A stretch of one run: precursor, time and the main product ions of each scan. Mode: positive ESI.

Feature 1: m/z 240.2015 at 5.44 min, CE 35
strong (>30%): 65.5727 74.3966 80.9899 88.8750 126.5876 126.7338 130.9483 159.5027 164.6073 205.7311

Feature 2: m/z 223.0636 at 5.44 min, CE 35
strong (>30%): 73.0470 149.0237 209.0121 223.0641
medium (5-30%): 73.0287 185.2035 187.9080

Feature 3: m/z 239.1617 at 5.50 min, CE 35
strong (>30%): 89.0600 239.1623
medium (5-30%): 64.0213 81.0701 91.0578 93.8896 150.8560

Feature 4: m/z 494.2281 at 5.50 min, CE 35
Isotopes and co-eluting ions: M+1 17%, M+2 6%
strong (>30%): 72.0810 92.9392 104.0533 117.0664 149.9719 149.9800 149.9978 160.0794 213.7911 233.0961 262.1400 459.0994 476.2192 494.2287
medium (5-30%): 60.0446 80.9064 448.4293

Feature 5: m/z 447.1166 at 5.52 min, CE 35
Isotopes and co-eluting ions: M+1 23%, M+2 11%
strong (>30%): 73.0472 91.0578 149.0454 361.0270
medium (5-30%): 74.0466 74.0503 75.0438 92.0573 93.0543 151.0418 167.0560 169.0525 225.0437 227.0406 326.9843 342.0202 343.0170 344.9954 359.0299 360.0300 431.0883
weak (<5%): 56.0608 92.0610 168.0555 226.0439 227.9886 341.0196 430.0911

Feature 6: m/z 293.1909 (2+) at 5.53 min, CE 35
strong (>30%): 81.0702 102.0918 123.1172 145.0500 149.0240 173.5467 193.1392 202.1081 293.1918
medium (5-30%): 53.2220 57.0702 59.0494 62.0602 73.9100 84.0810 106.0675 111.2967 180.3049 181.0181 193.2708 193.6409 203.1119 223.4137 263.8531 302.1984 344.4276 402.2140 514.0801

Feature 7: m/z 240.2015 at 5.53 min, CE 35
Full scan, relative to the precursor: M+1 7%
strong (>30%): 63.9937 89.9190 96.9854 129.9335 240.2019

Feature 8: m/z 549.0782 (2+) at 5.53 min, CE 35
strong (>30%): 136.0623 549.0803
medium (5-30%): 114.0375 159.0592 177.0334 312.0502 330.0611 410.0280 428.0385 451.9962 500.0918 527.1207 531.9639 540.0739 572.1463 590.1556 591.1553 634.0334 670.1223
weak (<5%): 97.0288 317.0591 341.1239 464.1281 484.5575 506.1008 508.0037 511.5639 617.1957

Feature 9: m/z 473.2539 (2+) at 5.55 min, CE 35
strong (>30%): 86.0969 185.1655 213.1604 733.3505
medium (5-30%): 70.0654 72.0812 254.1261 328.1876 464.2507 473.2552 517.2752 618.3232 734.3503
weak (<5%): 69.0701 87.1001 112.0874 115.0506 115.0869 173.5350 186.1687 197.1039 214.1640 217.0830 460.2542 464.7520 487.2277 518.2800 619.3266

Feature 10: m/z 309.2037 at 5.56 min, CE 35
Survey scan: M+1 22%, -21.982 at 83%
strong (>30%): 309.2051
medium (5-30%): 59.0492 129.9213 146.9066 182.9425 209.9197 277.7690

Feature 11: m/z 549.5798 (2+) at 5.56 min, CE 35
strong (>30%): 136.0622
medium (5-30%): 73.4909 77.9730 87.6290 96.3191 98.2168 119.7321 136.3585 137.0649 173.5340 184.8333 202.7321 312.0498 317.0574 330.0612 410.0268 412.7776 428.0386 500.5884 545.3282 549.5809 572.1458 590.1544 595.2252 670.1209 696.8987 809.5010 815.7778

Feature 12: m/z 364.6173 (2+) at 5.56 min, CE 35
strong (>30%): 84.0448 130.0505 295.0951 341.1005
medium (5-30%): 61.7758 85.2495 87.5214 99.0991 102.0551 126.5382 127.6056 128.7357 148.0611 149.9780 149.9969 168.0660 173.5463 176.0573 178.3217 183.5165 187.1089 217.3120 218.3071 296.0970 312.4820 313.1050 410.9159 470.5167

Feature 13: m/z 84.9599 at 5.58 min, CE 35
strong (>30%): 58.6951 80.4639

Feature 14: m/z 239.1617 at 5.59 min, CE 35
strong (>30%): 89.0600 239.1622
medium (5-30%): 57.0701 133.0861 226.7943 236.0641

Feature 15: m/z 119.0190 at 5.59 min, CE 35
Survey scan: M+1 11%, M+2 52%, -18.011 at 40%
strong (>30%): 62.3693 91.0545 114.1262

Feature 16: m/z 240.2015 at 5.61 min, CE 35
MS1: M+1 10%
strong (>30%): 98.0557 112.8935 227.2125 240.2022

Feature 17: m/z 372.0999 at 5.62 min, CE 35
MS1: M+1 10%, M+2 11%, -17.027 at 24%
strong (>30%): 73.0472 91.0578 285.0107 286.0106 356.0718
medium (5-30%): 74.0467 74.0504 92.0572 92.0610 101.0601 268.0004 268.9795 269.9798 299.0632 300.0637 355.0716
weak (<5%): 94.1026 97.0525 111.0441 129.0549 154.0988 266.9996 315.3238

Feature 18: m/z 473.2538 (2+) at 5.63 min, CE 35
strong (>30%): 86.0969 185.1654 213.1602 733.3508
medium (5-30%): 53.9112 63.2187 72.0809 108.7402 111.5075 111.8458 136.0763 180.5362 233.5782 251.8281 291.1414 295.7469 339.4342 464.2497 489.0303 517.2758 548.6428 578.7850 608.1575 618.3238 705.9230 734.3572 782.5846 827.9586

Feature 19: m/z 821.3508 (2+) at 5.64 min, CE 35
strong (>30%): 128.0712 173.0927 262.1407 302.1355 719.3119
medium (5-30%): 50.8704 77.1514 98.8208 119.0511 138.0552 159.0235 174.0961 186.0153 199.1082 204.0866 239.1033 244.1303 301.1409 329.1368 373.1736 391.1832 445.1959 534.2427 720.3146 740.6441 821.3536 923.3923 1449.6156

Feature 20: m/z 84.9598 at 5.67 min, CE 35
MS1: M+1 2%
strong (>30%): 56.4352 66.7747

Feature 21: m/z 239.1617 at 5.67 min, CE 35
strong (>30%): 98.0793 166.1288 200.1217 212.1712 239.1622

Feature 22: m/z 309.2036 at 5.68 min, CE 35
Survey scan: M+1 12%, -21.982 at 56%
strong (>30%): 309.2052
medium (5-30%): 61.2788 82.0204 104.5844 128.5363 144.4518 173.5362 269.6347 279.8355

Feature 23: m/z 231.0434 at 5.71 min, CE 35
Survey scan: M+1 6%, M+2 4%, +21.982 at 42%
strong (>30%): 86.0063 128.0169 143.0278 168.9747 184.9699 185.0382 198.9854
medium (5-30%): 51.9277 69.9849 97.9661 116.0168 130.1151 136.8833 137.1407 192.1024 231.0441

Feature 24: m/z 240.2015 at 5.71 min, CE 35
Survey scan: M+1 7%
strong (>30%): 56.0979 60.6675 62.7760 73.8044 77.1640 97.1738 115.9491 159.6543 216.2639 231.0112

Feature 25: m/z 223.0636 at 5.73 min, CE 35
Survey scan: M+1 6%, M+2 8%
strong (>30%): 73.0471 149.0239 209.0119 223.0641
medium (5-30%): 53.9201 67.0543 93.0571 135.1623 219.9453

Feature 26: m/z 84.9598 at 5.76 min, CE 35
strong (>30%): 64.1972 65.5689 65.9676 66.9573

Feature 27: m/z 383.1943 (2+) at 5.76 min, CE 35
strong (>30%): 74.0603 129.1026 187.1449 551.2514
medium (5-30%): 52.1359 53.4694 69.9370 82.6097 84.0445 84.0811 85.7602 86.0967 96.8625 101.0712 109.1191 145.8772 184.1019 184.9701 186.1242 242.5257 243.4233 332.3266

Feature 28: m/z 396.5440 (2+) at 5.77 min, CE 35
strong (>30%): 136.0622
medium (5-30%): 58.2760 61.8650 65.8401 86.0967 95.0495 110.4703 114.0379 120.0866 135.2780 149.0748 166.0865 195.2267 204.8382 256.9404 298.7331 300.8859 318.8965 356.8579 476.1886 531.9645
weak (<5%): 137.0655

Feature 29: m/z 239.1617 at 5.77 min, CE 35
strong (>30%): 149.9742 239.1630
medium (5-30%): 52.0406 91.0577 103.0610 149.9661 149.9836 150.0010

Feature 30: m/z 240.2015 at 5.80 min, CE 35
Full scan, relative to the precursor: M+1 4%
strong (>30%): 58.7369 60.6616 61.2846 74.7312 83.8031 85.2461 86.1634 95.8134 98.2635 110.5836 116.7377 143.7710 172.2198 173.0817 224.5112 240.2023

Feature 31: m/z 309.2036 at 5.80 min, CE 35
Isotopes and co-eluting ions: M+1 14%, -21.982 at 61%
strong (>30%): 309.2050
medium (5-30%): 50.0735 55.9761 149.9749 149.9842 188.8671 202.8261 305.7300

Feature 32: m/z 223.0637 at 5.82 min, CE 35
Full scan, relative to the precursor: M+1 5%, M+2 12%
strong (>30%): 149.0236 209.0123 223.0645
medium (5-30%): 57.0702 67.9822 73.0470 105.9307 124.9406

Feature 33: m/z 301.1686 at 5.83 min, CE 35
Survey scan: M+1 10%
strong (>30%): 80.8951 84.9601 247.9870 301.1696
medium (5-30%): 56.9650 83.9800 94.1051 169.8300 218.2396 236.9796 267.2431

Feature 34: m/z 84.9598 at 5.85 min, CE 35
strong (>30%): 50.0392 50.5562 58.6342 61.1529

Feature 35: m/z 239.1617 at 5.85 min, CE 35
strong (>30%): 157.8557 239.1625
medium (5-30%): 100.8783 124.1500

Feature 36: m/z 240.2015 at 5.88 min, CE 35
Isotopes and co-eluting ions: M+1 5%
strong (>30%): 53.8785 67.1987 67.4741 81.5656 82.4715 125.8777 131.3114 138.0665 150.3642 240.2020

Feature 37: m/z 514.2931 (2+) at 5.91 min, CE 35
strong (>30%): 70.0654 415.2256 415.7275
medium (5-30%): 51.4386 68.7055 72.0810 82.6825 86.0967 107.1508 107.8841 131.2598 134.6049 137.6660 140.5896 160.1677 171.1496 179.5101 183.1495 197.4351 199.1446 199.6591 217.8172 273.8164 384.7748 458.6143 619.3057 773.3433 829.4473

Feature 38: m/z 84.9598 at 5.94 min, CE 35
strong (>30%): 50.5401 55.5974 58.7932 67.6380 76.2744

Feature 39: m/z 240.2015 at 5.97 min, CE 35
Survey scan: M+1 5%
strong (>30%): 50.0388 53.5373 55.2968 66.9516 78.2335 112.5809 120.2697 147.4847 240.2021

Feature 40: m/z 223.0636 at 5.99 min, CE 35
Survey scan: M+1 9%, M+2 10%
strong (>30%): 149.0236 209.0125
medium (5-30%): 73.0471 109.1014 167.9696 223.0643

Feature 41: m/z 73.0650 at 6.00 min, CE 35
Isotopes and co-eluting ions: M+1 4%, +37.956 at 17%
strong (>30%): 55.0544 73.0651

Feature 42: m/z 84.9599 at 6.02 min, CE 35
strong (>30%): 50.1974 53.7410 55.7813 56.4340 57.1306 61.6264 82.5774

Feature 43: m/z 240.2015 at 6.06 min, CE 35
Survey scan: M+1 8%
strong (>30%): 79.9618 102.9962 191.1756 234.2274 240.2023

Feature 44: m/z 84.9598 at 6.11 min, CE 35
strong (>30%): 59.2553 61.4035 74.0202

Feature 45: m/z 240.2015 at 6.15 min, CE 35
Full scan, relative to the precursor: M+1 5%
strong (>30%): 76.0658 169.2081 233.1927 240.2023

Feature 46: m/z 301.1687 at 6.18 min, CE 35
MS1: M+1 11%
strong (>30%): 56.9651 84.9600 87.9856 92.1220 147.9620 149.9667 149.9757 149.9931 150.0024 157.9891 210.1173 264.0644 273.1760 301.1696
medium (5-30%): 66.0767

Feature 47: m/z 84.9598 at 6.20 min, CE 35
strong (>30%): 51.4160 52.6356 58.7216 62.8237 64.8302 73.0993

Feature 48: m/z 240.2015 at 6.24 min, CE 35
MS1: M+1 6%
strong (>30%): 66.8840 171.8878 200.8276 240.2022

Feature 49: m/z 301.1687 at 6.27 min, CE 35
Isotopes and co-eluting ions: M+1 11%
strong (>30%): 84.9599 301.1696
medium (5-30%): 89.0096 164.8203 214.7890

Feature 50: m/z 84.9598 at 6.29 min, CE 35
strong (>30%): 50.0035 50.0155 51.0497 52.0072 53.0437 56.9652 57.9956 62.9533 62.9938 66.8940 66.9349 68.0330 69.9568 71.9727 72.9402 73.8968 74.8917 82.8931

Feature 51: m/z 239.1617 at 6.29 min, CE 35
strong (>30%): 73.0470 239.1624
medium (5-30%): 62.0319 89.0105 89.0601 183.9049

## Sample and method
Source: Vibrio cholerae
Instrument: Thermo Fusion Orbitrap
This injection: method: rp pos; strain: N16961 background; material: bacterial cells; factor: mutanat; sample source: Bacterial origin
Title: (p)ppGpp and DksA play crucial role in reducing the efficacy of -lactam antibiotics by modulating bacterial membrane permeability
